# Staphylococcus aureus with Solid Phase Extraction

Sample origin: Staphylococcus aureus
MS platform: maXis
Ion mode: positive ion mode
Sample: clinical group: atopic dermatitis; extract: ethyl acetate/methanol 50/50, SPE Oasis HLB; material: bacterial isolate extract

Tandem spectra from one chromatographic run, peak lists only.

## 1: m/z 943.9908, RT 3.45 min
243.1115 [0.096]; 300.1605 [0.142]; 316.1801 [0.091]; 318.1482 [0.158]; 328.1299 [0.119]; 340.1415 [0.100]; 389.2065 [0.103]; 410.2152 [0.093]; 430.8825 [0.133]; 440.2609 [0.142]; 476.2093 [0.114]; 501.2592 [0.112]; 505.0597 [0.098]; 525.0667 [0.098]; 527.2849 [0.340]; 589.1153 [0.128]; 750.3396 [0.158]; 836.3911 [0.161]; 933.5322 [0.110]; 940.9819 [0.107]; 941.9498 [0.145]; 943.9861 [1.000]

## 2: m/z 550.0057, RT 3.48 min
95.0103 [0.162]; 151.9907 [0.100]; 166.0631 [0.162]; 173.0736 [0.104]; 184.9505 [0.111]; 217.1404 [0.098]; 229.1231 [0.170]; 229.1541 [1.000]; 231.0325 [0.107]; 238.9619 [0.107]; 247.9320 [0.104]; 263.1411 [0.098]; 267.1627 [0.115]; 321.9391 [0.123]; 337.2327 [0.113]; 348.9646 [0.098]; 407.6712 [0.115]; 409.2841 [0.111]; 412.9510 [0.137]; 510.0362 [0.109]; 527.4934 [0.152]; 548.3476 [0.100]

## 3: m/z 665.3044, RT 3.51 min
183.1467 [0.184]; 230.1689 [0.247]; 247.0384 [0.166]; 250.0669 [0.177]; 266.1160 [0.170]; 271.1161 [0.223]; 279.1336 [0.290]; 289.1597 [0.201]; 299.0937 [0.205]; 326.2145 [0.240]; 337.2364 [0.173]; 379.1171 [0.163]; 407.6825 [0.166]; 471.1902 [0.152]; 491.2477 [0.187]; 495.2384 [0.159]; 546.2660 [0.156]; 626.3599 [0.173]; 645.2534 [0.173]; 646.2958 [0.226]; 663.3062 [0.216]; 665.2996 [1.000]

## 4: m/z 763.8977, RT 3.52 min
227.1062 [0.075]; 230.1141 [0.470]; 244.0034 [0.074]; 244.1299 [1.000]; 245.1300 [0.114]; 263.1413 [0.118]; 268.1694 [0.070]; 282.0993 [0.076]; 323.1973 [0.075]; 337.2251 [0.181]; 351.1963 [0.076]; 358.2306 [0.080]; 360.1841 [0.102]; 365.2215 [0.084]; 413.1957 [0.087]; 507.2476 [0.125]; 514.2681 [0.079]; 529.2962 [0.193]; 604.3096 [0.069]; 609.3614 [0.108]; 656.3299 [0.113]; 712.3824 [0.079]

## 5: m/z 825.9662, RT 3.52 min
215.1394 [0.090]; 217.0719 [0.074]; 228.9047 [0.082]; 243.0695 [0.080]; 245.1222 [0.079]; 245.8910 [0.103]; 259.1089 [0.074]; 263.9014 [0.072]; 336.8808 [0.086]; 348.9713 [0.072]; 376.8851 [0.102]; 433.0768 [0.076]; 452.9314 [0.072]; 489.9264 [0.079]; 494.6804 [0.116]; 552.3743 [0.077]; 579.9324 [0.073]; 581.9486 [0.107]; 693.9413 [0.229]; 742.2532 [0.074]; 791.3978 [0.076]; 825.9659 [1.000]

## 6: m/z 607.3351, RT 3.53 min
136.0737 [0.035]; 155.0848 [0.034]; 183.1468 [0.080]; 185.1634 [0.060]; 213.0860 [0.062]; 213.1634 [0.083]; 217.1297 [0.034]; 230.1138 [1.000]; 231.1168 [0.084]; 245.1272 [0.097]; 252.1344 [0.050]; 337.2226 [0.155]; 365.2181 [0.060]; 376.2150 [0.091]; 497.2707 [0.032]; 594.3217 [0.099]; 607.3265 [0.030]

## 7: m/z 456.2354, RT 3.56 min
104.1099 [0.059]; 135.9108 [0.059]; 136.0773 [0.591]; 137.0810 [0.058]; 195.0696 [0.074]; 217.1294 [0.078]; 229.1518 [0.147]; 235.1446 [1.000]; 236.1438 [0.246]; 239.1076 [0.060]; 245.1323 [0.076]; 263.1412 [0.977]; 264.1413 [0.254]; 292.1254 [0.217]; 308.1440 [0.068]; 309.1669 [0.064]; 325.1764 [0.094]; 337.1938 [0.066]; 348.1658 [0.073]; 393.1903 [0.100]; 405.2303 [0.068]; 439.2034 [0.160]

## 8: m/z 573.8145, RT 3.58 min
118.0914 [0.174]; 171.1487 [0.583]; 172.1359 [0.163]; 199.1411 [1.000]; 200.1488 [0.321]; 209.0924 [0.147]; 217.1348 [0.221]; 244.1313 [0.193]; 245.1324 [0.216]; 248.1025 [0.115]; 344.1816 [0.220]; 425.6753 [0.123]; 426.2197 [0.145]; 455.2713 [0.220]; 472.2503 [0.137]; 474.7409 [0.341]; 475.2426 [0.221]; 475.7493 [0.136]; 480.2671 [0.177]; 494.2268 [0.130]; 508.2470 [0.240]; 509.2330 [0.123]

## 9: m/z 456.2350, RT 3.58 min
120.0780 [0.116]; 128.0840 [0.093]; 136.0613 [0.129]; 136.0685 [0.180]; 148.0602 [0.116]; 155.1249 [0.109]; 188.0734 [0.142]; 198.0497 [0.118]; 201.1268 [0.140]; 229.1548 [0.100]; 235.0743 [0.127]; 235.1184 [0.269]; 235.1439 [1.000]; 263.1365 [0.489]; 264.1349 [0.107]; 285.1329 [0.120]; 366.2213 [0.091]; 383.2353 [0.098]; 387.1997 [0.095]; 398.9625 [0.129]; 439.1910 [0.264]; 440.2130 [0.107]

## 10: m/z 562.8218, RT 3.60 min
118.0882 [0.093]; 171.1483 [0.278]; 195.1107 [0.128]; 199.1077 [0.185]; 199.1431 [0.384]; 217.1333 [0.145]; 227.0988 [0.180]; 229.1231 [0.085]; 229.1525 [0.070]; 230.1129 [0.066]; 245.1233 [0.120]; 247.1303 [0.075]; 342.1802 [0.153]; 343.1807 [0.065]; 344.1810 [1.000]; 345.1837 [0.234]; 346.1887 [0.104]; 427.2641 [0.078]; 455.2664 [0.102]; 472.2489 [0.074]; 473.2499 [0.062]; 486.2790 [0.061]

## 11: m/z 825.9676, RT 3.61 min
181.9119 [0.092]; 229.1403 [0.092]; 229.9166 [0.079]; 245.8908 [0.251]; 248.1020 [0.092]; 257.1428 [0.095]; 259.9324 [0.086]; 296.2021 [0.079]; 319.9383 [0.092]; 332.1402 [0.095]; 358.2429 [0.120]; 359.1627 [0.107]; 469.9312 [0.105]; 520.0273 [0.126]; 559.9127 [0.084]; 581.9307 [0.173]; 651.3369 [0.110]; 674.6932 [0.087]; 693.9643 [0.102]; 728.8011 [0.094]; 798.3663 [0.084]; 825.9719 [1.000]

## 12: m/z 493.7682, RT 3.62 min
116.0716 [1.000]; 136.0785 [0.081]; 139.0493 [0.085]; 217.1272 [0.204]; 229.1611 [0.150]; 235.1421 [0.343]; 245.1254 [0.161]; 245.8957 [0.083]; 246.1207 [0.121]; 246.1484 [0.183]; 250.8826 [0.083]; 260.1220 [0.080]; 263.1433 [0.193]; 264.1254 [0.091]; 269.1641 [0.091]; 317.1900 [0.123]; 337.2260 [0.217]; 365.2183 [0.129]; 379.7007 [0.081]; 383.2222 [0.139]; 399.1987 [0.081]; 445.1886 [0.086]

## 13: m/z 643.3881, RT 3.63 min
116.0728 [0.132]; 120.0856 [0.125]; 183.1526 [0.245]; 211.1391 [0.254]; 215.0305 [0.154]; 238.0660 [0.122]; 245.1167 [0.125]; 249.1633 [0.160]; 298.2290 [0.185]; 342.2320 [0.276]; 349.1588 [0.132]; 350.2167 [0.213]; 360.1963 [0.201]; 365.1715 [0.229]; 371.1945 [0.119]; 376.1956 [0.125]; 379.0462 [0.166]; 400.1841 [0.172]; 513.2954 [0.154]; 624.3333 [0.163]; 639.9391 [0.154]; 643.3849 [1.000]

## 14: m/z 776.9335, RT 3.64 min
167.1156 [0.091]; 181.0976 [0.099]; 195.0715 [0.196]; 198.1281 [0.171]; 211.1132 [0.104]; 213.0907 [0.160]; 217.1339 [0.097]; 230.1129 [0.134]; 245.1141 [1.000]; 247.1199 [0.205]; 280.1764 [0.091]; 296.1936 [0.213]; 297.1905 [0.094]; 331.1631 [0.145]; 409.2054 [0.096]; 413.6772 [0.110]; 430.1732 [0.105]; 438.1037 [0.123]; 508.3138 [0.096]; 583.3212 [0.236]; 725.4100 [0.391]; 726.4110 [0.434]

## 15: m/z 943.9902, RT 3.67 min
245.1173 [0.079]; 252.1267 [0.118]; 266.8616 [0.097]; 267.9783 [0.104]; 282.8452 [0.204]; 286.9239 [0.084]; 292.0932 [0.054]; 308.1162 [0.095]; 386.4779 [0.172]; 512.3062 [0.102]; 527.2827 [0.086]; 528.2924 [0.127]; 633.2642 [0.077]; 728.4172 [0.095]; 769.0336 [0.077]; 773.8600 [0.057]; 779.3314 [0.072]; 788.3663 [0.075]; 790.9791 [0.138]; 802.3444 [0.075]; 882.5146 [0.066]; 943.9988 [1.000]

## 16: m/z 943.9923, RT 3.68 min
95.0145 [0.113]; 119.0878 [0.087]; 215.1376 [0.102]; 230.1595 [0.087]; 244.1246 [0.095]; 342.2437 [0.087]; 381.1769 [0.065]; 386.9085 [0.074]; 406.1919 [0.074]; 466.1364 [0.076]; 474.2190 [0.099]; 478.0278 [0.083]; 648.1998 [0.099]; 656.3643 [0.078]; 674.2831 [0.072]; 696.2026 [0.067]; 717.7612 [0.101]; 753.3337 [0.078]; 759.4017 [0.085]; 770.3078 [0.101]; 941.4788 [0.069]; 943.9886 [1.000]

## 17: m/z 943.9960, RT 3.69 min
341.2024 [0.104]; 413.0572 [0.078]; 425.2544 [0.080]; 446.1444 [0.078]; 447.8737 [0.098]; 464.2152 [0.157]; 474.2172 [0.084]; 494.2679 [0.080]; 508.8766 [0.092]; 554.0806 [0.072]; 557.3118 [0.074]; 576.2984 [0.112]; 588.3062 [0.076]; 602.2597 [0.098]; 637.5681 [0.072]; 668.3478 [0.088]; 688.6590 [0.076]; 790.4019 [0.072]; 795.4105 [0.088]; 926.2164 [0.072]; 929.3768 [0.084]; 943.9898 [1.000]

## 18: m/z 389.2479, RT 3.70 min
149.0310 [0.148]; 194.8607 [0.095]; 229.1261 [0.067]; 308.9878 [0.062]; 349.1010 [0.079]; 389.2484 [1.000]

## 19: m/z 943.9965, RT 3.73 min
195.0918 [0.073]; 230.1118 [0.075]; 233.1318 [0.115]; 274.0896 [0.102]; 294.9448 [0.084]; 332.1098 [0.083]; 360.1905 [0.071]; 362.1005 [0.096]; 431.2126 [0.092]; 453.2626 [0.071]; 454.2425 [0.075]; 507.3207 [0.073]; 530.2744 [0.077]; 556.3079 [0.109]; 562.2520 [0.100]; 581.3059 [0.100]; 619.7686 [0.104]; 734.0682 [0.098]; 751.1107 [0.073]; 752.4177 [0.071]; 807.4919 [0.096]; 943.9905 [1.000]

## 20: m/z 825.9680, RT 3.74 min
125.0562 [0.099]; 197.1277 [0.086]; 250.8862 [0.080]; 266.8835 [0.086]; 312.8899 [0.080]; 374.9106 [0.097]; 433.2104 [0.095]; 451.9385 [0.078]; 453.9542 [0.078]; 479.9816 [0.083]; 491.2856 [0.080]; 533.2894 [0.078]; 541.2560 [0.107]; 561.0745 [0.081]; 602.0203 [0.126]; 622.2056 [0.116]; 657.3189 [0.083]; 693.9480 [0.220]; 695.9586 [0.100]; 725.4007 [0.107]; 810.4077 [0.147]; 825.9627 [1.000]

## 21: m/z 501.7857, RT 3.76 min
130.0852 [0.138]; 136.0734 [0.193]; 165.1340 [0.140]; 185.1649 [0.479]; 213.1577 [0.288]; 217.1373 [0.375]; 218.1366 [0.178]; 229.1553 [1.000]; 230.1563 [0.475]; 231.1605 [0.136]; 245.1276 [0.333]; 261.1132 [0.138]; 262.1208 [0.150]; 286.1173 [0.178]; 286.1853 [0.269]; 331.1870 [0.161]; 383.2309 [0.938]; 399.2123 [0.189]; 400.2044 [0.199]; 423.2515 [0.123]; 473.2856 [0.337]; 474.3058 [0.138]

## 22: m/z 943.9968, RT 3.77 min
150.9729 [0.103]; 183.1548 [0.103]; 204.0846 [0.096]; 269.1345 [0.098]; 274.0924 [0.094]; 283.0981 [0.082]; 360.2164 [0.096]; 381.1819 [0.091]; 429.1368 [0.091]; 472.2947 [0.120]; 473.2851 [0.125]; 474.2425 [0.117]; 656.2939 [0.110]; 688.5169 [0.106]; 697.9801 [0.132]; 729.2077 [0.091]; 785.2884 [0.127]; 845.9772 [0.089]; 875.7338 [0.139]; 890.4470 [0.127]; 910.4673 [0.086]; 943.9886 [1.000]

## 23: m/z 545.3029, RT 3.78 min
116.0714 [0.192]; 155.0837 [0.124]; 173.1312 [0.521]; 174.1310 [0.147]; 201.1226 [0.795]; 202.1292 [0.167]; 229.1525 [1.000]; 235.1403 [0.103]; 255.1761 [0.214]; 261.1237 [0.100]; 282.1552 [0.100]; 286.1769 [0.297]; 290.1571 [0.099]; 300.1935 [0.701]; 301.1893 [0.145]; 302.1537 [0.179]; 338.2239 [0.121]; 383.2289 [0.726]; 384.2350 [0.164]; 435.2539 [0.106]; 463.2538 [0.406]; 464.2550 [0.175]

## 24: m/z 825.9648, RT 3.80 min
197.1327 [0.122]; 230.1203 [0.138]; 245.1168 [0.152]; 287.1339 [0.118]; 294.1750 [0.123]; 296.1957 [0.168]; 298.1783 [0.115]; 331.1613 [0.227]; 337.8980 [0.165]; 342.1805 [0.113]; 344.1788 [0.828]; 345.1841 [0.209]; 358.2168 [0.117]; 527.2852 [0.118]; 583.3420 [0.192]; 626.3370 [0.146]; 682.3859 [0.117]; 707.4224 [0.252]; 708.3824 [0.114]; 725.4193 [0.639]; 726.4161 [0.295]; 825.9716 [1.000]

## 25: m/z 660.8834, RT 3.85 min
102.0546 [0.075]; 129.1013 [0.085]; 169.1321 [0.142]; 183.1105 [0.075]; 197.1256 [0.210]; 198.1300 [0.098]; 208.1071 [0.130]; 212.1566 [0.079]; 227.1004 [0.090]; 296.1880 [0.191]; 344.1818 [1.000]; 345.1834 [0.091]; 376.1868 [0.091]; 395.2617 [0.330]; 455.2778 [0.097]; 456.2597 [0.098]; 472.2307 [0.088]; 474.2375 [0.075]; 487.2596 [0.086]; 492.3094 [0.184]; 532.2130 [0.079]; 583.3347 [0.099]

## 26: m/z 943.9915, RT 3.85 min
184.1503 [0.083]; 217.1344 [0.110]; 249.1391 [0.079]; 313.1064 [0.112]; 333.1496 [0.108]; 340.1646 [0.079]; 383.2502 [0.094]; 409.2432 [0.108]; 486.2690 [0.079]; 526.2813 [0.110]; 532.1747 [0.091]; 550.6750 [0.098]; 563.9509 [0.079]; 564.2906 [0.102]; 609.3291 [0.098]; 653.7653 [0.079]; 669.8795 [0.104]; 738.0659 [0.081]; 759.3259 [0.094]; 841.4613 [0.096]; 934.3844 [0.073]; 943.9933 [1.000]

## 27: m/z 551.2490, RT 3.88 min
98.0624 [0.119]; 102.9764 [0.110]; 116.0721 [0.166]; 175.9878 [0.145]; 217.1541 [0.114]; 223.1575 [0.089]; 224.1310 [0.094]; 227.9295 [0.092]; 249.1190 [0.125]; 252.1379 [0.130]; 321.9342 [0.089]; 336.8899 [0.150]; 341.1139 [0.148]; 344.1900 [0.089]; 366.1711 [0.139]; 387.0912 [0.098]; 409.2616 [0.107]; 416.2401 [0.114]; 438.1672 [0.157]; 499.1982 [0.121]; 533.2313 [0.161]; 551.2463 [1.000]

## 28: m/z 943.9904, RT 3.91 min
148.0601 [0.170]; 157.0991 [0.153]; 217.1386 [0.133]; 245.1143 [0.110]; 264.1967 [0.108]; 317.8656 [0.153]; 336.1629 [0.241]; 359.1302 [0.130]; 366.0205 [0.102]; 411.2021 [0.122]; 439.2781 [0.198]; 575.1812 [0.096]; 594.3436 [0.119]; 606.2358 [0.184]; 609.3765 [0.096]; 621.3596 [0.136]; 651.2775 [0.113]; 725.8604 [0.116]; 730.2698 [0.133]; 763.0153 [0.102]; 941.4672 [0.153]; 943.9924 [1.000]

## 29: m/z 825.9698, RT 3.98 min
230.1009 [0.106]; 238.9514 [0.078]; 245.1171 [0.078]; 245.8966 [0.079]; 254.9268 [0.113]; 284.1302 [0.076]; 319.9343 [0.083]; 321.0005 [0.073]; 336.8977 [0.133]; 375.1414 [0.122]; 465.1250 [0.073]; 471.9114 [0.081]; 476.2547 [0.078]; 567.3082 [0.089]; 569.0891 [0.082]; 581.8915 [0.136]; 582.9155 [0.078]; 583.9267 [0.081]; 688.6949 [0.082]; 694.9465 [0.115]; 807.8681 [0.091]; 825.9654 [1.000]

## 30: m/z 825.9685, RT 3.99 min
197.0901 [0.074]; 229.1384 [0.060]; 239.1785 [0.083]; 244.1226 [0.074]; 248.0030 [0.065]; 266.8748 [0.055]; 295.1440 [0.060]; 357.8999 [0.060]; 359.1223 [0.059]; 360.1895 [0.055]; 377.8525 [0.060]; 389.1316 [0.071]; 449.9160 [0.130]; 452.2169 [0.079]; 490.9490 [0.065]; 561.9186 [0.083]; 584.3334 [0.061]; 679.0162 [0.059]; 693.9519 [0.072]; 810.3437 [0.060]; 822.0765 [0.057]; 825.9651 [1.000]

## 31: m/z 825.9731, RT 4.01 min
209.0735 [0.109]; 243.1288 [0.183]; 264.1121 [0.141]; 267.1539 [0.101]; 279.1722 [0.133]; 337.8919 [0.146]; 341.9119 [0.199]; 346.1007 [0.165]; 355.9196 [0.093]; 408.2678 [0.096]; 522.9290 [0.090]; 532.9426 [0.101]; 581.9012 [0.141]; 582.9241 [0.168]; 635.2708 [0.141]; 676.9851 [0.136]; 678.9937 [0.117]; 693.9506 [0.404]; 695.9416 [0.202]; 803.3903 [0.138]; 822.0017 [0.133]; 825.9720 [1.000]

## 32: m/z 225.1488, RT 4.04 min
114.0886 [0.542]; 141.9325 [0.947]; 180.1780 [1.000]; 181.0906 [0.213]; 181.1565 [0.660]

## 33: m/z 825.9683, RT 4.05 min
195.1154 [0.099]; 200.1403 [0.096]; 245.9095 [0.093]; 255.1814 [0.094]; 337.8958 [0.091]; 345.1765 [0.109]; 357.9221 [0.113]; 384.2107 [0.081]; 410.2375 [0.083]; 479.9641 [0.115]; 521.2767 [0.077]; 543.9361 [0.086]; 575.8638 [0.099]; 581.9327 [0.115]; 599.2659 [0.086]; 620.3365 [0.079]; 693.9389 [0.190]; 711.9744 [0.091]; 713.9608 [0.079]; 742.9174 [0.079]; 746.9940 [0.093]; 825.9571 [1.000]

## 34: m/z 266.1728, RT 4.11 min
134.0859 [0.166]; 266.1758 [1.000]

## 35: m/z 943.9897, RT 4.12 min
313.1972 [0.119]; 342.1649 [0.052]; 344.1716 [0.071]; 375.0460 [0.090]; 387.9773 [0.121]; 401.1723 [0.136]; 409.2179 [0.155]; 412.2341 [0.075]; 419.2082 [0.079]; 498.1407 [0.069]; 588.6800 [0.067]; 677.9807 [0.100]; 686.7897 [0.077]; 715.3182 [0.050]; 736.4564 [0.065]; 758.2964 [0.086]; 759.9960 [0.077]; 790.0134 [0.069]; 856.4539 [0.063]; 903.9887 [0.092]; 932.5091 [0.059]; 944.0029 [1.000]

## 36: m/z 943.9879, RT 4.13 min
162.0347 [0.105]; 167.0784 [0.092]; 227.1011 [0.102]; 227.9340 [0.115]; 244.1353 [0.128]; 246.1247 [0.097]; 289.1459 [0.102]; 319.1797 [0.097]; 326.2053 [0.154]; 344.1911 [0.275]; 365.9128 [0.160]; 397.2411 [0.107]; 472.2950 [0.118]; 514.8397 [0.149]; 516.9706 [0.094]; 621.8481 [0.131]; 653.3733 [0.115]; 745.4073 [0.167]; 753.4744 [0.097]; 858.5172 [0.110]; 915.4070 [0.089]; 943.9911 [1.000]

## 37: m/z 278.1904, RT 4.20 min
105.0649 [0.029]; 117.0699 [0.067]; 190.0722 [0.061]; 192.0910 [0.079]; 193.0964 [0.058]; 205.0957 [0.119]; 218.1046 [0.063]; 232.1193 [0.053]; 233.1287 [0.147]; 234.1353 [0.072]; 278.1933 [1.000]

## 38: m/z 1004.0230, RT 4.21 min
206.1173 [0.068]; 251.2360 [0.053]; 259.1348 [0.073]; 306.8680 [0.160]; 334.2934 [0.053]; 345.1667 [0.106]; 466.8456 [0.096]; 587.8376 [0.099]; 606.3162 [0.127]; 685.7170 [0.058]; 835.9960 [0.073]; 850.7241 [0.076]; 904.5912 [0.091]; 908.5129 [0.089]; 931.7552 [0.195]; 943.8425 [0.094]; 943.9807 [1.000]; 944.8513 [0.073]; 944.9960 [0.433]; 945.8318 [0.056]; 946.0146 [0.132]; 949.6465 [0.063]

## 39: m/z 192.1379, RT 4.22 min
178.9942 [0.152]; 192.1379 [1.000]

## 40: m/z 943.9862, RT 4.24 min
166.0741 [0.064]; 193.0614 [0.072]; 280.2375 [0.032]; 445.2060 [0.075]; 480.9882 [0.086]; 491.2699 [0.084]; 536.2533 [0.048]; 559.2874 [0.055]; 563.9463 [0.129]; 585.2897 [0.050]; 591.1875 [0.081]; 648.3901 [0.093]; 677.9517 [0.059]; 726.2213 [0.063]; 818.9963 [0.082]; 883.9276 [0.048]; 902.0074 [0.025]; 909.3611 [0.038]; 943.9931 [1.000]

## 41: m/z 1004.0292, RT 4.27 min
219.8223 [0.127]; 284.1951 [0.118]; 327.1582 [0.157]; 342.1877 [0.104]; 354.8941 [0.104]; 383.2214 [0.186]; 387.4659 [0.154]; 390.1861 [0.192]; 427.1339 [0.109]; 462.0374 [0.145]; 602.2391 [0.124]; 616.1783 [0.104]; 678.8667 [0.121]; 924.0475 [0.101]; 933.5939 [0.112]; 943.9974 [1.000]; 945.0136 [0.373]; 945.8876 [0.098]; 945.9935 [0.112]; 952.8686 [0.115]; 958.4409 [0.112]; 1000.5990 [0.124]

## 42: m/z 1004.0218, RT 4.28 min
191.0858 [0.175]; 226.8821 [0.097]; 253.1165 [0.172]; 262.9440 [0.137]; 293.1288 [0.109]; 295.0979 [0.222]; 326.1908 [0.181]; 383.8254 [0.106]; 399.1719 [0.106]; 409.9398 [0.094]; 435.2137 [0.119]; 438.2480 [0.119]; 474.5499 [0.106]; 480.4670 [0.234]; 677.9661 [0.119]; 710.1261 [0.109]; 718.1824 [0.131]; 791.9860 [0.169]; 943.9440 [0.222]; 944.0079 [1.000]; 944.9891 [0.141]; 994.6038 [0.134]

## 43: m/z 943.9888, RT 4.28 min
228.9027 [0.076]; 309.1987 [0.063]; 370.0934 [0.090]; 393.2224 [0.066]; 477.1024 [0.059]; 486.2822 [0.059]; 501.9346 [0.091]; 528.2847 [0.068]; 556.0618 [0.058]; 602.0198 [0.098]; 620.8331 [0.058]; 638.3358 [0.032]; 791.0106 [0.049]; 810.7993 [0.039]; 855.2947 [0.112]; 931.3073 [0.064]; 943.9921 [1.000]

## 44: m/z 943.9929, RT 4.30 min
261.0613 [0.103]; 291.0278 [0.085]; 325.1729 [0.087]; 339.1594 [0.089]; 349.9869 [0.070]; 366.0979 [0.093]; 375.2163 [0.052]; 408.2191 [0.068]; 429.1526 [0.060]; 436.2913 [0.054]; 503.2556 [0.054]; 517.1546 [0.089]; 548.9506 [0.097]; 641.3427 [0.070]; 647.3423 [0.097]; 650.5699 [0.054]; 677.3196 [0.049]; 768.2278 [0.097]; 790.0156 [0.153]; 830.2487 [0.144]; 843.4723 [0.132]; 943.9966 [1.000]

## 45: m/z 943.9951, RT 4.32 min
167.0647 [0.073]; 320.1288 [0.107]; 326.9299 [0.142]; 366.1685 [0.060]; 403.2001 [0.102]; 403.2881 [0.113]; 425.2379 [0.140]; 505.1784 [0.162]; 530.8237 [0.076]; 536.1649 [0.069]; 543.2185 [0.071]; 553.0622 [0.093]; 666.0418 [0.087]; 726.0154 [0.120]; 740.8745 [0.076]; 782.6760 [0.076]; 851.1448 [0.135]; 870.4650 [0.053]; 874.0629 [0.076]; 902.9926 [0.047]; 923.0306 [0.073]; 943.9990 [1.000]

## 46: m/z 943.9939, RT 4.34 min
254.8942 [0.094]; 286.9582 [0.057]; 321.9459 [0.069]; 366.1778 [0.067]; 369.2024 [0.126]; 396.1740 [0.067]; 396.9460 [0.074]; 433.1650 [0.117]; 497.2450 [0.083]; 583.3524 [0.060]; 648.9035 [0.059]; 684.8535 [0.076]; 713.7564 [0.046]; 815.3298 [0.060]; 824.9664 [0.037]; 944.0018 [1.000]

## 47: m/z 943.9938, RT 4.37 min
174.0766 [0.150]; 251.9168 [0.132]; 262.9278 [0.141]; 267.0591 [0.156]; 350.9702 [0.073]; 432.1856 [0.093]; 470.2234 [0.073]; 497.2315 [0.106]; 506.1899 [0.057]; 567.8926 [0.081]; 585.2870 [0.126]; 678.9237 [0.033]; 738.7284 [0.079]; 756.1001 [0.057]; 786.6476 [0.075]; 789.9686 [0.077]; 822.3405 [0.093]; 901.9897 [0.068]; 943.9921 [1.000]

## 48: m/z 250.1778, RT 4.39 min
133.9694 [0.162]; 250.1797 [1.000]

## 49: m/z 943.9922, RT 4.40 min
192.0948 [0.117]; 213.1044 [0.117]; 239.9941 [0.089]; 242.1541 [0.110]; 267.0879 [0.139]; 361.1924 [0.105]; 363.1562 [0.074]; 417.1693 [0.084]; 447.9973 [0.079]; 480.9592 [0.148]; 592.2138 [0.065]; 592.2610 [0.062]; 613.3043 [0.081]; 676.6696 [0.115]; 716.9960 [0.036]; 752.9630 [0.048]; 780.2184 [0.074]; 785.7159 [0.069]; 858.1852 [0.077]; 883.9380 [0.132]; 887.7403 [0.117]; 943.9910 [1.000]

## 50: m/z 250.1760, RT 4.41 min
246.0233 [0.051]; 250.1773 [1.000]

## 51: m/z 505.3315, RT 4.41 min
177.1139 [0.116]; 221.1392 [0.035]; 321.1099 [0.057]; 403.3022 [0.057]; 405.2649 [0.042]; 407.1142 [0.028]; 505.3386 [1.000]

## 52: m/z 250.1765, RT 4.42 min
115.9581 [0.135]; 181.1573 [0.081]; 207.0833 [0.075]; 233.1508 [0.075]; 247.0737 [0.116]; 250.1754 [1.000]

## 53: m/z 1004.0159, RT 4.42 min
326.9677 [0.088]; 360.0919 [0.114]; 389.1784 [0.078]; 405.1775 [0.114]; 435.2762 [0.114]; 480.1450 [0.093]; 593.2388 [0.075]; 601.0499 [0.070]; 632.2656 [0.067]; 666.2998 [0.086]; 672.0668 [0.070]; 678.1805 [0.091]; 709.3388 [0.067]; 805.1255 [0.054]; 861.9796 [0.080]; 922.9799 [0.060]; 943.8881 [0.073]; 944.0070 [1.000]; 944.8785 [0.039]; 944.9919 [0.078]; 963.0170 [0.057]; 980.8797 [0.060]

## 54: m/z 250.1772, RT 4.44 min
215.1779 [0.111]; 231.1068 [0.082]; 250.1768 [1.000]

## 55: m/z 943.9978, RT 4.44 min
164.9334 [0.066]; 279.9910 [0.096]; 305.0511 [0.101]; 404.8266 [0.033]; 455.1047 [0.075]; 463.2070 [0.075]; 467.8269 [0.134]; 534.8701 [0.072]; 583.3212 [0.057]; 657.9498 [0.077]; 708.2906 [0.094]; 788.3709 [0.075]; 791.9938 [0.037]; 818.9144 [0.042]; 861.4753 [0.072]; 884.5828 [0.114]; 922.8670 [0.057]; 923.3030 [0.112]; 943.9890 [1.000]

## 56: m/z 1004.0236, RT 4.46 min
141.0521 [0.281]; 213.1089 [0.319]; 265.1743 [0.162]; 337.0891 [0.214]; 340.1570 [0.171]; 421.1645 [0.248]; 421.9969 [0.176]; 433.1643 [0.291]; 518.9567 [0.138]; 576.3475 [0.257]; 602.2672 [0.167]; 621.2813 [0.205]; 677.9570 [0.291]; 767.9347 [0.229]; 851.9477 [0.229]; 853.3870 [0.186]; 943.8238 [0.305]; 943.9914 [1.000]; 944.0801 [0.090]; 944.9893 [0.333]; 954.2879 [0.062]; 969.5213 [0.152]

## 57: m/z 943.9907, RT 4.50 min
155.0652 [0.054]; 159.0940 [0.131]; 197.1269 [0.100]; 339.9077 [0.123]; 362.9405 [0.075]; 366.1470 [0.085]; 497.0371 [0.056]; 559.2263 [0.058]; 670.1927 [0.110]; 677.9918 [0.069]; 751.3207 [0.081]; 862.8572 [0.042]; 885.4205 [0.071]; 926.6810 [0.038]; 943.9882 [1.000]

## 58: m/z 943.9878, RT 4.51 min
85.0338 [1.000]; 173.0799 [0.681]; 269.1158 [0.472]; 339.9199 [0.514]; 395.0050 [0.597]; 503.2593 [0.542]; 510.9812 [0.569]; 531.2281 [0.639]; 547.2107 [0.514]; 563.1380 [0.333]; 655.7347 [0.403]; 657.9699 [0.306]; 692.7853 [0.667]; 728.4817 [0.153]; 739.0165 [0.278]; 903.0322 [0.333]; 942.4012 [0.556]

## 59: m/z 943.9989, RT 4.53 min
349.1172 [0.322]; 400.8477 [0.865]; 418.9767 [0.508]; 427.8494 [0.525]; 466.8064 [0.542]; 509.0766 [0.729]; 642.8961 [0.678]; 657.8353 [0.288]; 778.6414 [0.559]; 780.8094 [0.373]; 867.5178 [1.000]; 898.9263 [0.814]; 901.1208 [0.186]

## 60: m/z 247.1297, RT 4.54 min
124.0878 [0.139]; 189.0663 [0.118]; 229.1794 [0.170]; 247.1313 [1.000]
